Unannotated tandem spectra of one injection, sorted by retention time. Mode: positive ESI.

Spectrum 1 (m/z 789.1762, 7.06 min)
241.002:39 326.890:81 345.055:13 359.197:11 412.266:11 413.030:56 431.079:17 445.145:29 498.280:30 498.972:100 517.354:19 531.310:30 584.422:40 585.128:90 617.086:24 669.642:11 670.902:71 703.152:69

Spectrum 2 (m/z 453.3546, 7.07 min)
157.139:3 169.103:3 209.110:5 223.114:5 225.253:7 227.076:4 251.271:3 293.214:9 319.383:3 321.331:3 359.278:3 361.419:4 417.361:45 418.404:6 433.432:4 435.303:100 436.406:20 451.446:4

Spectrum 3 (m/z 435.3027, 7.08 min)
133.086:9 177.066:6 193.079:6 195.201:7 221.212:6 223.230:10 241.257:10 267.228:5 275.234:7 295.225:8 296.734:5 305.331:6 319.372:6 361.444:5 399.433:5 415.346:9 417.432:100 418.375:17

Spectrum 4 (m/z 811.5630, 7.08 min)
233.248:15 453.296:51 467.331:51 468.370:17 531.910:20 539.318:45 540.399:20 553.375:47 625.415:40 639.433:56 640.414:23 711.502:23 725.417:90 726.487:20 792.258:45 793.505:56 794.539:19 809.666:100

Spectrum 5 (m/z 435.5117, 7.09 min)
211.209:8 223.282:7 239.199:9 241.291:6 261.253:6 267.149:6 277.318:9 295.208:10 319.374:11 321.376:7 361.379:8 399.408:14 415.369:6 416.407:6 417.403:100 418.369:30 419.469:8 433.427:13

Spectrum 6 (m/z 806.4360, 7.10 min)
240.903:22 326.400:8 327.099:36 359.167:9 412.915:28 431.200:8 445.056:13 498.823:41 500.012:9 517.235:8 531.125:10 584.935:33 617.024:9 671.018:15 703.149:13 787.425:8 789.136:100 790.300:31

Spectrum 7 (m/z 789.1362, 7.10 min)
240.947:30 326.311:19 327.167:61 412.046:14 412.874:59 431.238:21 445.228:27 498.077:18 499.021:88 517.015:11 531.072:25 584.829:100 603.320:14 617.158:17 670.996:41 703.251:49 757.217:13 771.399:12

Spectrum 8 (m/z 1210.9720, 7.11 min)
291.167:25 305.102:87 349.294:16 363.172:60 421.107:56 479.088:47 537.065:17 541.477:17 581.435:15 773.558:19 832.619:13 1044.025:26 1174.057:13 1191.916:16 1193.085:19 1193.721:100 1194.728:58 1208.913:24

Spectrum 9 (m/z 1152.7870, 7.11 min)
247.068:27 291.054:23 305.212:47 349.322:12 363.207:44 407.173:13 421.100:22 479.368:12 523.069:19 537.082:11 595.120:12 813.243:11 1114.897:17 1132.576:23 1133.579:18 1135.544:100 1136.530:47 1149.710:18

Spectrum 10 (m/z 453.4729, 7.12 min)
141.153:5 209.222:4 223.142:5 239.243:3 267.280:3 269.339:3 275.329:4 293.246:7 319.341:4 361.344:7 377.417:4 399.365:5 417.455:39 433.434:5 435.317:100 436.372:24 437.367:4 451.384:9

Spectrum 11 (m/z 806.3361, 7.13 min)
240.990:24 326.930:39 359.137:8 412.171:9 412.949:24 431.193:11 445.185:13 498.332:11 498.953:35 499.905:9 531.216:13 585.005:32 617.213:9 671.023:18 703.138:13 788.620:12 789.266:100 790.327:29

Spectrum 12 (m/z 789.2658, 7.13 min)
241.002:57 273.171:10 326.944:87 345.188:13 359.225:25 412.252:22 412.950:67 431.179:26 445.262:30 498.357:25 499.021:100 517.123:28 531.213:26 584.416:39 585.187:85 617.372:13 670.789:73 703.060:46

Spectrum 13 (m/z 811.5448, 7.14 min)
233.090:21 255.235:21 270.731:18 291.151:20 386.824:21 453.210:45 467.240:48 539.368:71 553.363:54 625.389:43 639.380:46 711.454:19 725.426:72 726.467:29 792.242:50 793.481:54 794.613:20 809.634:100

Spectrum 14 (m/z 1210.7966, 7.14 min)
247.198:20 305.294:43 349.024:23 363.188:36 407.240:22 421.235:35 479.274:17 595.290:11 599.523:10 639.219:9 715.467:10 773.600:9 831.569:13 871.524:14 1175.467:12 1193.482:100 1194.609:31 1208.827:18

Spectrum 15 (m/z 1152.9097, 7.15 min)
247.009:39 291.246:25 305.069:41 349.235:17 363.185:37 421.117:28 465.320:10 479.090:16 537.035:13 541.430:11 639.338:11 755.326:11 1115.736:20 1134.962:22 1135.686:100 1136.736:37 1149.877:15 1150.928:14

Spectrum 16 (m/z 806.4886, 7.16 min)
240.878:20 327.104:30 359.229:6 412.355:7 412.973:25 431.155:9 445.185:12 498.947:36 517.178:8 531.200:11 584.393:8 585.049:25 617.133:8 671.084:16 703.139:13 787.707:7 789.098:100 790.130:30

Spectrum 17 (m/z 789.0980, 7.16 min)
240.995:39 273.106:12 326.953:100 359.153:22 412.780:72 431.271:33 445.097:41 498.389:23 499.123:64 517.236:21 531.014:30 584.366:37 585.058:77 617.285:44 670.857:34 689.206:14 703.209:55 757.121:19

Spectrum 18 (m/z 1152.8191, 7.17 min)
247.059:14 291.269:9 305.126:33 363.177:43 407.467:10 421.204:24 465.041:12 479.281:12 537.188:11 541.551:10 581.427:9 1114.861:9 1133.773:11 1135.043:26 1135.670:100 1136.845:22 1149.678:12 1150.853:9

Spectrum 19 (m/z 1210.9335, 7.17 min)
247.069:25 291.277:21 305.074:98 363.127:59 407.368:27 421.149:57 479.089:29 523.274:26 537.162:26 581.255:19 639.315:20 657.502:17 1005.728:18 1173.646:16 1192.795:19 1193.537:100 1194.714:44 1209.074:35

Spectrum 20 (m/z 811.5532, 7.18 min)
233.194:23 328.745:25 368.417:39 453.324:32 467.392:53 539.266:68 553.375:79 625.346:44 639.498:70 711.485:30 725.336:100 726.465:27 773.619:28 775.481:32 792.155:51 793.148:68 794.251:53 809.626:100

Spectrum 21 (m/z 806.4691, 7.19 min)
241.122:15 326.937:45 359.043:7 412.773:25 431.243:9 445.155:11 498.905:35 517.167:9 531.193:8 584.397:7 585.058:25 617.149:11 671.146:13 703.161:13 787.645:8 788.544:12 789.168:100 790.245:28

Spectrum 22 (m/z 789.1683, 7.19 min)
241.055:42 326.344:24 327.105:81 345.320:17 359.198:22 363.291:13 412.914:76 431.073:34 445.220:31 498.904:100 517.074:24 531.294:22 557.602:16 585.019:80 617.109:26 670.922:41 703.290:32 771.237:18

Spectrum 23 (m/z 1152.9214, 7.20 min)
247.080:13 291.280:12 305.105:50 349.175:17 363.096:36 407.340:19 421.280:33 465.287:9 479.109:15 595.139:9 697.360:11 715.525:10 769.213:9 1134.904:23 1135.572:100 1136.632:62 1149.926:23 1151.143:13

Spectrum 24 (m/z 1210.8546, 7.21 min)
247.129:25 305.160:73 363.267:47 421.271:31 479.146:49 537.219:29 541.336:16 595.210:12 639.297:19 658.429:13 711.788:12 773.554:12 890.110:20 1174.464:13 1193.023:37 1193.669:100 1194.608:33 1208.783:19

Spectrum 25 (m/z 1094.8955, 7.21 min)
233.233:9 246.982:16 291.218:16 305.195:41 349.418:8 363.166:27 421.149:19 465.114:9 479.115:10 599.359:8 697.229:10 1059.285:9 1075.363:8 1076.737:12 1077.535:100 1078.490:34 1092.147:9 1093.076:19

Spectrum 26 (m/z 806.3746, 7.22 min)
240.954:18 326.982:38 359.209:7 412.881:29 431.127:9 445.121:13 498.906:32 517.284:7 531.228:12 584.447:12 585.106:23 586.176:5 617.172:11 670.868:15 703.276:10 787.518:14 789.069:100 790.241:28

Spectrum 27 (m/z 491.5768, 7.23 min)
111.135:4 125.150:3 133.075:51 151.100:4 195.226:4 221.171:8 239.211:100 240.288:10 297.357:9 341.280:26 385.290:21 386.284:5 403.418:7 447.490:11 471.454:3 473.496:5 475.383:6 489.313:4

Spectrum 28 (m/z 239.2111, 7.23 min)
89.021:28 90.080:2 133.132:100 151.179:8 177.156:28 221.247:7

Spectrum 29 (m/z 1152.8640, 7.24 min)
246.995:17 291.195:16 305.187:34 349.259:12 363.050:36 407.404:9 421.234:26 478.993:24 537.102:10 595.042:9 711.239:10 1115.783:10 1116.917:18 1134.938:17 1135.621:100 1136.715:44 1149.788:12 1150.894:13

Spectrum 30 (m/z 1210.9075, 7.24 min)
247.062:20 291.308:23 305.197:51 363.178:59 421.124:27 422.294:12 465.325:14 479.180:18 523.246:11 537.249:35 541.526:12 595.336:18 697.618:16 1175.806:28 1191.975:12 1193.541:100 1194.627:44 1208.694:17

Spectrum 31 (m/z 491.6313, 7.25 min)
111.141:3 133.109:52 151.177:4 177.148:18 195.159:4 221.138:10 239.176:100 240.240:7 253.208:3 297.312:11 341.364:26 342.287:5 385.240:24 386.251:5 447.415:12 473.474:3 475.364:7 489.478:4

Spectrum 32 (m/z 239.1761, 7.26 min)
133.179:100 134.095:5 151.146:8 195.173:5 221.235:5

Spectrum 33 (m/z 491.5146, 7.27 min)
133.143:45 134.139:3 151.157:4 177.184:17 195.134:5 221.075:8 239.219:100 253.262:3 297.305:9 341.370:27 342.414:5 385.290:20 386.363:4 447.396:11 448.360:2

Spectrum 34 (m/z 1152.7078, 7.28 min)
247.103:25 291.217:18 305.277:44 349.092:24 363.054:51 421.192:51 479.218:20 537.206:19 581.193:11 697.085:12 711.326:19 831.637:12 1115.458:14 1134.944:19 1135.684:100 1136.584:44 1149.842:21 1151.125:14

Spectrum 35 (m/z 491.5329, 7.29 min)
133.112:49 151.148:6 195.196:4 221.214:7 239.178:100 240.220:11 253.182:3 297.333:10 341.381:30 385.280:24 386.297:4 403.437:7 404.389:2 447.486:12 448.534:4

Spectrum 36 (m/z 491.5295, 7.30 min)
133.153:48 151.104:6 177.207:21 221.166:9 239.138:100 240.154:9 253.248:2 297.339:9 341.288:27 342.273:5 385.321:24 386.371:5 403.384:6 447.495:11 448.533:2 475.449:3

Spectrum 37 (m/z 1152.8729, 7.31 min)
247.122:27 291.087:10 305.119:47 363.363:41 407.037:11 420.954:20 479.287:11 523.353:10 599.577:9 653.121:12 715.344:9 1115.792:9 1132.277:11 1133.037:11 1134.919:19 1135.583:100 1136.627:23 1150.858:12

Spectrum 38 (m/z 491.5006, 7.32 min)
111.109:3 133.108:47 151.107:3 169.171:2 177.200:17 195.252:4 221.086:7 239.193:100 240.250:8 253.311:3 297.269:8 341.349:24 342.411:4 385.322:23 386.294:4 403.429:6 447.478:11 448.490:3

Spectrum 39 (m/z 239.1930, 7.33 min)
133.086:100 177.225:26 221.228:3

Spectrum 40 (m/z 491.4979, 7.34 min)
133.172:47 134.139:3 151.053:4 177.211:17 178.179:2 195.230:3 221.198:8 239.232:100 240.192:8 297.298:8 341.381:24 385.306:20 386.259:5 447.355:10 448.529:3

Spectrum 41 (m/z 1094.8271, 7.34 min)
233.248:12 247.052:32 305.032:45 349.229:10 363.157:47 407.259:15 421.324:24 479.123:14 483.518:9 523.282:12 537.149:14 581.177:9 595.118:11 599.516:10 1075.692:8 1077.504:100 1078.553:41 1093.270:18

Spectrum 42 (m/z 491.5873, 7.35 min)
133.155:49 134.153:3 151.088:5 169.101:2 177.194:22 183.200:3 195.201:6 221.259:9 239.149:100 240.256:10 297.334:7 341.236:26 342.373:5 385.265:22 386.418:6 403.426:8 447.481:12 475.393:2

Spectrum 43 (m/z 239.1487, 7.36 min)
89.077:29 133.121:100 134.053:7 177.168:35 195.145:5 221.187:7

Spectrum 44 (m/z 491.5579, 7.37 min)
133.108:49 151.109:5 177.137:17 195.233:5 221.255:9 239.153:100 240.226:9 297.353:8 341.292:27 342.385:5 385.329:25 386.360:3 403.434:6 447.439:9 448.492:3

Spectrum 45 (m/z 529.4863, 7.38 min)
321.314:7 413.400:8 421.334:10 429.387:15 441.266:9 467.247:16 469.478:12 471.498:9 493.449:17 494.563:7 509.582:41 510.554:39 511.421:58 512.449:26 513.657:24 519.070:69 521.049:9 527.558:100

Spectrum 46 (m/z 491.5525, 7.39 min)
125.164:2 133.153:47 134.178:3 151.091:4 169.188:2 177.160:18 221.161:9 239.142:100 240.148:8 297.363:8 341.321:23 342.389:6 385.283:22 386.341:4 403.433:7 447.455:11

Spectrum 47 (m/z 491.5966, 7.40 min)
133.105:49 134.165:3 151.153:5 177.176:18 195.169:4 221.144:11 239.198:100 240.202:10 297.361:9 341.322:24 342.408:5 385.251:22 386.342:6 403.419:6 447.500:11 448.502:2

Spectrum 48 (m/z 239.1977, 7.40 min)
133.150:100 134.094:6 151.135:7 177.210:25 195.132:9 221.223:6

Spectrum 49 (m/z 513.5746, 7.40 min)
493.468:6 494.418:64 495.505:16 503.194:4 511.447:100

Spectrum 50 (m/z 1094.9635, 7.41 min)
233.212:12 247.076:26 291.299:12 305.172:51 363.211:43 407.260:12 421.383:17 465.152:9 479.014:18 537.131:11 595.253:8 599.541:8 773.586:10 1074.869:7 1076.210:10 1077.525:100 1078.573:40 1093.140:13

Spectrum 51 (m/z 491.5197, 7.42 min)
133.111:54 134.144:3 151.146:5 155.189:2 169.198:3 195.231:4 221.228:8 239.239:100 240.238:8 341.320:25 342.414:4 385.278:24 386.320:6 447.485:11 448.486:3

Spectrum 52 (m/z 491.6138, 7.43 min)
125.111:2 134.099:3 151.181:6 177.204:19 195.187:3 221.198:9 239.212:100 240.211:9 253.241:2 297.352:7 341.344:27 385.238:23 386.372:5 403.481:7 447.448:10 448.419:2

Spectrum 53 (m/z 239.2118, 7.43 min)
89.955:2 133.122:100 134.131:6 177.092:24 195.095:9 221.211:4

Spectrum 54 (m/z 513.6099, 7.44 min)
477.543:4 493.401:5 494.513:38 495.560:10 497.419:5 511.404:100

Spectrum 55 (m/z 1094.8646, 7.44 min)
233.166:9 247.117:30 291.140:12 305.087:45 349.164:10 363.135:31 364.115:8 421.127:20 465.316:11 479.165:13 537.089:11 755.305:8 1074.738:8 1077.024:19 1077.671:100 1078.655:31 1091.953:7 1092.949:8

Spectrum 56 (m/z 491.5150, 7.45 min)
125.148:2 133.055:49 134.145:2 151.168:6 155.189:2 195.158:5 221.190:9 239.194:100 240.243:9 253.276:2 297.283:10 341.345:25 385.321:23 386.324:5 403.468:6 447.456:10 448.534:3 457.430:3

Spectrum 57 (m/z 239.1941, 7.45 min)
89.126:100 134.180:18 151.130:13 177.216:76 178.225:8 195.252:21 221.179:26

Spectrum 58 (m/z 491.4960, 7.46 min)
133.050:52 134.090:3 151.124:5 177.141:21 195.118:5 221.227:8 239.179:100 240.278:7 297.291:7 341.273:25 342.373:4 385.288:25 386.350:4 447.531:11 448.514:3

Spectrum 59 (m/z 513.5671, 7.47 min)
493.155:2 494.532:23 495.472:7 497.384:3 511.500:100

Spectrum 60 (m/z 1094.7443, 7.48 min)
233.201:16 246.994:42 291.241:18 305.170:59 349.163:17 363.055:53 407.221:11 421.172:32 465.294:10 479.018:25 483.479:10 523.307:11 537.233:14 657.545:9 773.683:9 1076.930:23 1077.537:100 1078.555:58

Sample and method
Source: Natrarchaeobius chitinivorans
Instrument: LTQ XL
Preparation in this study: Freeze-dried biomass extracted by modified Bligh-Dyer, redissolved in hexane:isopropanol:water, analysed by normal-phase HPLC-ion trap MS (LTQ XL).
Setting: hypersaline lake isolate
Material: archaeal biomass lipid extract
Data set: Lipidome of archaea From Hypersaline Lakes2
